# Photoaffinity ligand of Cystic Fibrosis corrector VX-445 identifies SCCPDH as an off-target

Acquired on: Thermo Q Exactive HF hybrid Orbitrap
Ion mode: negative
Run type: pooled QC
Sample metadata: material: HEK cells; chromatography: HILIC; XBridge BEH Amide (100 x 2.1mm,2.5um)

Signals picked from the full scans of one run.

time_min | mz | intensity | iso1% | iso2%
11.29 | 338.989 | 8.2e4 | - | -
11.29 | 158.978 | 6.9e4 | - | -
11.29 | 104.025 | 3.9e4 | - | -
11.29 | 190.928 | 6.4e4 | - | -
11.30 | 146.960 | 1.8e5 | - | -
11.31 | 190.928 | 6.9e4 | - | -
11.33 | 146.938 | 4.8e4 | - | -
11.34 | 190.928 | 6.6e4 | - | -
11.36 | 116.928 | 3.1e4 | - | -
11.36 | 191.019 | 1.4e5 | - | -
11.36 | 158.978 | 6.2e4 | - | -
11.37 | 190.928 | 6.6e4 | - | -
11.37 | 89.024 | 2.0e5 | - | -
11.38 | 78.959 | 1.8e5 | - | -
11.39 | 604.071 | 1.8e5 | 18 | 6
11.39 | 132.867 | 8.1e4 | - | -
11.39 | 158.978 | 6.1e4 | - | -
11.40 | 112.985 | 1.8e5 | - | -
11.40 | 158.978 | 6.3e4 | - | -
11.44 | 78.959 | 1.8e5 | - | -
11.44 | 158.978 | 5.9e4 | - | -
11.46 | 146.938 | 5.1e4 | - | -
11.47 | 132.867 | 1.0e5 | - | -
11.48 | 190.928 | 7.1e4 | - | -
11.50 | 90.010 | 5.4e4 | - | -
11.50 | 107.025 | 4.5e4 | - | -
11.50 | 134.046 | 5.8e4 | - | -
11.55 | 146.938 | 5.0e4 | - | -
11.55 | 116.928 | 3.2e4 | - | -
11.56 | 146.938 | 5.0e4 | - | -
11.57 | 106.041 | 4.8e4 | - | -
11.57 | 146.960 | 1.0e5 | 3 | -
11.58 | 132.867 | 1.3e5 | - | -
11.58 | 190.928 | 7.5e4 | - | -
11.59 | 91.030 | 2.8e4 | - | -
11.63 | 190.928 | 7.2e4 | - | -
11.64 | 146.938 | 5.6e4 | - | -
11.64 | 89.024 | 1.9e5 | - | -
11.65 | 78.959 | 1.7e5 | - | -
11.65 | 190.928 | 7.0e4 | - | -
11.66 | 112.985 | 1.9e5 | - | -
11.67 | 134.046 | 5.1e4 | - | -
11.67 | 106.041 | 3.4e4 | - | -
11.68 | 104.025 | 3.9e4 | - | -
11.69 | 132.867 | 1.3e5 | - | -
11.69 | 146.960 | 8.2e4 | - | -
11.71 | 190.928 | 7.8e4 | - | -
11.72 | 190.928 | 7.8e4 | - | -
11.73 | 89.024 | 2.0e5 | - | -
11.73 | 109.040 | 3.8e4 | - | -
11.74 | 112.985 | 2.0e5 | - | -
11.75 | 146.960 | 8.1e4 | - | -
11.75 | 132.867 | 1.3e5 | - | -
11.77 | 116.928 | 3.7e4 | - | -
11.80 | 132.867 | 1.3e5 | - | -
11.81 | 191.019 | 1.9e5 | - | -
11.82 | 132.867 | 1.3e5 | - | -
11.82 | 146.960 | 7.0e4 | - | -
11.83 | 524.930 | 3.3e4 | - | -
11.84 | 146.938 | 5.8e4 | - | -
11.87 | 191.019 | 1.9e5 | - | -
11.87 | 226.927 | 3.3e4 | - | -
11.87 | 91.030 | 2.6e4 | - | -
11.88 | 112.985 | 1.9e5 | - | -
11.88 | 132.867 | 1.3e5 | - | -
11.88 | 190.928 | 8.5e4 | - | -
11.88 | 146.960 | 7.0e4 | - | -
11.89 | 191.019 | 2.1e5 | - | -
11.89 | 338.989 | 9.4e4 | - | -
11.90 | 132.867 | 1.3e5 | - | -
11.92 | 146.938 | 5.3e4 | - | -
11.92 | 78.959 | 1.7e5 | - | -
11.93 | 190.928 | 8.4e4 | - | -
11.94 | 90.010 | 5.5e4 | - | -
11.94 | 121.040 | 2.9e4 | 10 | -
11.95 | 112.985 | 1.9e5 | - | -
11.96 | 89.024 | 1.9e5 | - | -
11.96 | 132.867 | 1.3e5 | - | -
11.96 | 190.928 | 8.4e4 | - | -
11.96 | 134.046 | 6.1e4 | - | -
11.96 | 90.010 | 5.2e4 | - | -
12.00 | 146.938 | 5.8e4 | - | -
12.03 | 194.946 | 2.8e4 | - | -
12.05 | 112.985 | 2.0e5 | - | -
12.05 | 190.928 | 8.8e4 | 3 | -
12.05 | 107.025 | 4.7e4 | - | -
12.08 | 107.025 | 4.5e4 | - | -
12.09 | 190.928 | 8.1e4 | - | -
12.09 | 146.960 | 5.6e4 | - | -
12.09 | 90.010 | 5.5e4 | - | -
12.10 | 164.956 | 2.8e4 | - | -
12.11 | 91.030 | 2.9e4 | - | -
12.12 | 132.867 | 1.4e5 | - | -
12.13 | 190.928 | 9.2e4 | - | -
12.13 | 146.938 | 5.8e4 | - | -
12.13 | 91.030 | 2.7e4 | - | -
12.16 | 158.978 | 4.5e4 | - | -
12.16 | 112.985 | 2.0e5 | - | -
12.17 | 132.867 | 1.4e5 | - | -
12.17 | 107.025 | 4.6e4 | - | -
12.18 | 146.938 | 6.8e4 | - | -
12.18 | 146.960 | 5.7e4 | - | -
12.20 | 78.959 | 1.7e5 | - | -
12.20 | 547.958 | 1.1e5 | - | -
12.20 | 190.928 | 8.8e4 | - | -
12.21 | 191.019 | 2.2e5 | - | -
12.22 | 112.985 | 2.0e5 | - | -
12.22 | 89.024 | 1.9e5 | - | -
12.24 | 190.928 | 9.4e4 | - | -
12.24 | 146.938 | 6.5e4 | - | -
12.25 | 386.939 | 3.4e4 | - | -
12.25 | 91.030 | 2.8e4 | - | -
12.27 | 90.010 | 4.9e4 | - | -
12.27 | 95.025 | 3.4e4 | - | -
12.28 | 191.019 | 2.2e5 | - | -
12.28 | 89.024 | 1.9e5 | - | -
12.29 | 146.960 | 4.6e4 | - | -
12.30 | 132.867 | 1.4e5 | - | -
12.31 | 104.025 | 4.1e4 | - | -
12.31 | 191.019 | 2.2e5 | - | -
12.31 | 78.959 | 1.6e5 | - | -
12.32 | 190.928 | 9.8e4 | - | -
12.32 | 109.040 | 3.6e4 | - | -
12.33 | 107.025 | 4.5e4 | - | -
12.33 | 190.928 | 9.3e4 | 4 | -
12.33 | 158.978 | 4.3e4 | - | -
12.34 | 132.867 | 1.4e5 | - | -
12.34 | 134.046 | 6.6e4 | - | -
12.35 | 89.024 | 1.9e5 | - | -
12.35 | 146.938 | 7.0e4 | - | -
12.36 | 90.010 | 5.7e4 | 6 | -
12.36 | 116.928 | 3.5e4 | - | -
12.38 | 112.985 | 2.0e5 | - | -
12.39 | 158.978 | 4.3e4 | - | -
12.40 | 190.928 | 9.9e4 | - | -
12.40 | 90.010 | 5.2e4 | - | -
12.43 | 146.938 | 7.1e4 | - | -
12.46 | 132.867 | 1.3e5 | - | -
12.46 | 90.010 | 5.3e4 | - | -
12.48 | 146.938 | 7.2e4 | - | -
12.49 | 190.928 | 1.1e5 | - | -
12.50 | 190.928 | 1.0e5 | - | -
12.51 | 191.019 | 2.3e5 | - | -
12.51 | 106.041 | 7.6e4 | - | -
12.51 | 146.938 | 6.9e4 | - | -
12.54 | 190.928 | 1.1e5 | - | -
12.54 | 134.046 | 6.2e4 | - | -
12.55 | 132.867 | 1.3e5 | - | -
12.56 | 146.938 | 7.8e4 | - | -
12.57 | 106.041 | 7.4e4 | - | -
12.59 | 104.025 | 4.0e4 | - | -
12.61 | 132.867 | 1.3e5 | - | -
12.61 | 134.046 | 6.3e4 | - | -
12.61 | 146.938 | 7.6e4 | - | -
12.62 | 191.019 | 2.4e5 | - | -
12.62 | 116.928 | 3.7e4 | - | -
12.66 | 112.985 | 2.1e5 | - | -
12.67 | 132.867 | 1.3e5 | - | -
12.67 | 121.040 | 3.1e4 | - | -
12.68 | 558.900 | 3.5e4 | - | -
12.70 | 132.867 | 1.3e5 | - | -
12.70 | 134.046 | 6.6e4 | - | -
12.71 | 191.019 | 2.3e5 | - | -
12.71 | 146.938 | 7.5e4 | - | -
12.72 | 89.024 | 1.9e5 | - | -
12.72 | 132.867 | 1.4e5 | - | -
12.73 | 146.938 | 7.2e4 | - | -
12.74 | 112.985 | 2.0e5 | - | -
12.75 | 132.867 | 1.3e5 | - | -
12.76 | 191.019 | 2.5e5 | - | -
12.77 | 505.989 | 3.8e4 | - | -
12.78 | 190.928 | 1.1e5 | 5 | -
12.79 | 191.019 | 2.3e5 | - | -
12.79 | 146.938 | 7.3e4 | - | -
12.80 | 146.938 | 7.2e4 | - | -
12.80 | 95.025 | 3.2e4 | - | -
12.81 | 191.019 | 2.4e5 | - | -
12.81 | 132.867 | 1.3e5 | - | -
12.82 | 112.985 | 2.0e5 | - | -
12.83 | 89.024 | 1.9e5 | - | -
12.83 | 132.867 | 1.4e5 | - | -
12.83 | 190.928 | 1.1e5 | - | -
12.83 | 107.025 | 4.8e4 | - | -
12.83 | 104.025 | 4.0e4 | - | -
12.85 | 604.907 | 6.7e4 | - | -
12.86 | 191.019 | 2.3e5 | - | -
12.86 | 146.938 | 7.2e4 | - | -
12.90 | 191.019 | 2.3e5 | - | -
12.91 | 146.938 | 7.1e4 | - | -
12.91 | 106.040 | 5.8e4 | 7 | -
12.93 | 190.928 | 1.1e5 | - | -
12.95 | 146.938 | 7.4e4 | - | -
12.95 | 90.010 | 5.7e4 | - | -
12.96 | 112.985 | 2.1e5 | - | -
12.96 | 132.867 | 1.4e5 | - | -
12.96 | 104.025 | 4.0e4 | - | -
12.97 | 191.019 | 2.3e5 | - | -
12.98 | 576.911 | 4.1e4 | - | -
12.98 | 116.928 | 3.6e4 | - | -
12.99 | 95.025 | 3.6e4 | - | -
